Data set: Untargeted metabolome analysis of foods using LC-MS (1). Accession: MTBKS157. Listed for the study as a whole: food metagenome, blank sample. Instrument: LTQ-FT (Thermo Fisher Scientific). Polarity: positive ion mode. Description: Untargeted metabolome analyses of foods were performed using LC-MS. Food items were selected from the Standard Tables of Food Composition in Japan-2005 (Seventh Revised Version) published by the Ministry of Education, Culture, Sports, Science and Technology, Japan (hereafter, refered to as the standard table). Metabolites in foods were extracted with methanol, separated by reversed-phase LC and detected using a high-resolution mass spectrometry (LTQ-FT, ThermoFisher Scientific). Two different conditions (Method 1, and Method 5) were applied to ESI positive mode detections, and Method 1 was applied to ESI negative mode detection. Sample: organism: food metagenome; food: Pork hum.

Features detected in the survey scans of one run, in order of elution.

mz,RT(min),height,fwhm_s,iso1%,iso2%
388.281,57.79,1.4e4,19,-,-
518.743,57.79,1.3e4,17,-,-
1086.544,57.82,1.2e5,15,110,-
962.237,57.82,3.2e4,25,-,-
675.749,57.82,2.1e4,36,-,-
563.832,57.82,2.0e4,57,-,-
1203.585,57.82,1.7e4,13,-,-
1236.615,57.82,1.6e4,11,-,-
561.192,57.82,1.5e4,58,-,-
1335.619,57.86,5.5e4,20,130,-
517.714,57.86,2.8e4,102,-,-
967.420,57.86,2.6e4,43,-,-
1071.553,57.86,2.0e4,15,-,-
516.970,57.86,1.9e4,45,-,-
1203.557,57.86,1.5e4,21,-,-
1188.576,57.91,1.8e5,14,134,-
463.144,57.91,1.3e5,16,22,-
727.843,57.91,7.7e4,16,74,-
1438.165,57.91,5.8e4,12,50,-
811.443,57.91,2.8e4,33,74,-
614.738,57.91,2.7e4,42,-,-
738.300,57.91,2.3e4,29,-,-
561.198,57.91,1.5e4,18,-,-
957.779,57.91,1.4e4,23,-,-
1180.593,57.93,3.0e4,12,-,-
939.498,57.93,2.1e4,16,-,-
746.289,57.93,2.0e4,19,-,-
1337.626,57.93,1.6e4,17,-,-
673.212,57.93,1.5e4,17,-,-
783.452,57.97,1.1e5,22,53,13
843.092,57.97,2.7e4,34,-,-
927.496,58.02,1.1e5,13,51,-
1120.602,58.02,2.2e4,19,-,-
1421.692,58.02,1.7e4,14,-,-
650.403,58.02,1.5e4,11,-,-
971.482,58.05,6.1e4,15,51,-
666.317,58.05,3.6e4,15,63,-
1015.505,58.08,1.3e4,19,-,-
646.301,58.10,1.3e5,17,61,-
1137.563,58.10,4.5e4,17,68,-
800.353,58.10,3.0e4,15,70,-
829.455,58.10,2.8e4,15,72,-
613.787,58.10,2.3e4,21,-,-
289.092,58.15,6.1e4,36,15,-
1234.094,58.15,5.0e4,13,-,-
617.799,58.15,4.0e4,21,46,-
845.474,58.15,2.3e4,11,48,-
516.329,58.19,1.5e4,13,-,-
1328.147,58.19,1.5e4,16,-,-
719.840,58.23,3.1e4,21,63,-
1421.662,58.23,3.0e4,27,64,-
501.138,58.23,2.8e4,11,-,-
1149.566,58.26,3.2e4,13,57,-
552.330,58.26,1.9e4,21,-,-
719.332,58.26,1.6e4,15,-,-
871.466,58.29,1.1e5,20,51,17
370.294,58.29,1.9e4,18,-,-
987.516,58.32,2.5e4,9,-,-
421.134,58.36,1.3e4,12,-,-
929.510,58.40,1.4e5,16,51,17
675.321,58.40,1.2e5,16,62,-
1349.633,58.40,3.7e4,16,71,-
1071.541,58.40,2.1e4,31,-,-
1083.542,58.40,1.8e4,14,-,-
797.464,58.40,1.7e4,27,-,-
1201.605,58.40,1.6e4,8,-,-
1125.510,58.44,3.4e4,14,60,-
659.307,58.47,2.6e4,15,95,-
1046.535,58.53,1.8e4,27,-,-
1029.527,58.56,1.5e4,22,84,-
733.412,58.56,1.3e4,12,-,-
751.426,58.58,2.3e4,17,-,-
795.448,58.62,2.0e4,14,-,-
915.495,58.64,1.4e5,17,52,18
897.483,58.67,1.9e4,14,-,-
939.504,58.67,1.4e4,9,-,-
795.456,58.70,1.9e4,19,-,-
748.332,58.73,4.6e4,17,87,-
638.233,58.73,2.3e4,17,-,-
1071.552,58.73,2.3e4,11,-,-
1045.528,58.73,1.6e4,16,-,-
1033.514,58.77,1.9e4,19,-,-
689.301,58.77,1.8e4,12,-,-
677.018,58.77,1.5e4,47,-,-
311.221,58.86,6.8e4,24,20,-
346.258,58.86,5.5e4,20,-,-
1421.653,58.86,4.6e4,16,90,-
293.211,58.86,3.8e4,20,-,-
463.144,58.86,3.7e4,20,-,-
617.404,58.90,1.1e5,18,44,8
989.504,58.90,6.4e4,11,-,-
423.361,58.90,3.0e4,18,43,-
825.947,58.90,2.4e4,18,98,-
750.202,58.90,2.0e4,59,-,-
720.339,58.90,2.0e4,18,-,-
811.446,58.94,4.1e4,29,64,-
635.413,58.94,4.0e4,21,46,-
646.301,58.94,3.4e4,15,75,-
931.514,58.94,1.7e4,14,-,-
1120.614,58.94,1.4e4,22,-,-
1107.558,59.00,7.1e4,19,54,-
1149.562,59.00,3.8e4,11,-,-
719.329,59.00,3.1e4,27,84,-
516.971,59.00,1.4e4,80,-,-
1203.579,59.03,1.0e5,40,71,26
1365.633,59.03,4.0e4,15,72,-
1015.513,59.03,3.7e4,19,52,-
1045.513,59.03,1.7e4,12,-,-
915.495,59.07,1.4e5,19,49,16
783.451,59.07,1.0e5,24,49,-
1085.553,59.07,6.6e4,19,62,28
1086.554,59.07,4.3e4,22,44,-
543.281,59.07,2.3e4,15,-,-
602.292,59.07,2.2e4,13,-,-
631.296,59.07,1.8e4,13,-,-
554.345,59.12,6.2e4,18,-,-
1218.590,59.12,3.6e4,13,111,-
289.092,59.12,2.8e4,26,-,-
943.489,59.12,1.6e4,31,-,-
421.134,59.19,8.5e4,19,-,-
462.160,59.19,2.8e4,19,-,-
1242.606,59.19,2.1e4,14,-,-
330.119,59.19,1.9e4,24,-,-
636.273,59.19,1.9e4,16,-,-
612.644,59.19,1.8e4,63,-,-
839.159,59.19,1.2e4,31,-,-
1234.091,59.25,2.1e5,17,227,-
945.504,59.25,2.0e5,19,54,15
1071.539,59.25,1.0e5,14,114,-
1236.602,59.25,4.3e4,19,-,-
625.809,59.25,2.1e4,16,-,-
781.434,59.31,6.0e4,17,41,-
649.393,59.31,5.5e4,21,30,-
687.321,59.31,4.5e4,17,76,-
1111.541,59.31,3.0e4,19,-,-
795.452,59.31,2.9e4,21,-,-
619.423,59.31,1.7e4,21,-,-
631.383,59.34,3.9e4,21,-,-
909.482,59.34,2.3e4,13,-,-
748.640,59.34,1.7e4,83,-,-
613.373,59.34,1.4e4,10,-,-
959.510,59.38,4.4e4,16,-,-
346.258,59.38,4.0e4,24,-,-
442.291,59.38,2.2e4,16,-,-
316.248,59.38,1.5e4,14,-,-
944.515,59.38,1.5e4,10,-,-
955.488,59.42,6.4e4,19,47,-
449.220,59.42,1.3e4,32,-,-
1091.549,59.48,1.5e4,17,-,-
1120.615,59.48,1.4e4,19,-,-
638.235,59.51,1.8e4,20,-,-
347.242,59.58,1.4e4,21,-,-
1028.542,59.61,1.0e5,16,62,20
959.525,59.64,3.8e4,8,-,-
930.510,59.67,6.0e4,36,27,-
1379.640,59.67,2.7e4,20,-,-
510.282,59.67,2.7e4,19,-,-
1380.667,59.67,1.9e4,19,-,-
958.512,59.79,3.0e4,43,-,-
1110.559,59.85,7.9e4,26,-,-
746.287,59.85,7.7e4,28,83,-
614.737,59.85,7.7e4,24,-,-
560.319,59.85,4.4e4,31,-,-
289.092,59.85,3.3e4,67,-,-
610.570,59.85,2.7e4,21,-,-
983.087,59.85,2.6e4,21,-,-
1275.602,59.92,1.5e5,50,107,-
976.750,59.92,1.1e5,21,124,-
977.752,59.92,1.0e5,21,-,-
964.819,59.92,9.3e4,26,-,-
1357.638,59.92,8.7e4,21,-,-
971.418,59.92,8.4e4,15,99,-
1446.162,59.92,7.9e4,19,175,-
562.949,59.92,7.9e4,21,-,-
967.421,59.92,6.9e4,28,-,-
517.716,59.92,6.7e4,26,-,-
519.210,59.92,6.6e4,24,-,-
750.197,59.92,6.5e4,21,-,-
612.643,59.92,6.2e4,21,-,-
775.855,59.92,5.6e4,21,84,-
677.017,59.92,4.7e4,28,-,-
552.329,59.92,4.6e4,24,-,-
563.831,59.92,4.3e4,26,-,-
975.278,59.92,3.4e4,19,63,-
524.371,60.00,1.1e5,446,41,-
738.304,60.00,9.2e4,28,58,-
730.319,60.00,6.7e4,31,98,-
747.082,60.00,4.8e4,24,-,-
937.519,60.00,4.7e4,26,-,-
271.081,60.00,4.3e4,24,-,-
1124.108,60.00,3.9e4,26,-,-
613.687,60.00,3.8e4,13,-,-
561.190,60.00,3.3e4,31,-,-
748.639,60.00,3.2e4,31,-,-
1320.617,60.10,1.3e5,10,133,-
945.502,60.10,4.5e4,26,-,-
928.486,60.10,2.1e4,17,-,-
198.185,60.10,1.6e4,96,-,-
1203.578,60.14,1.4e5,17,64,-
1233.593,60.14,4.3e4,15,124,-
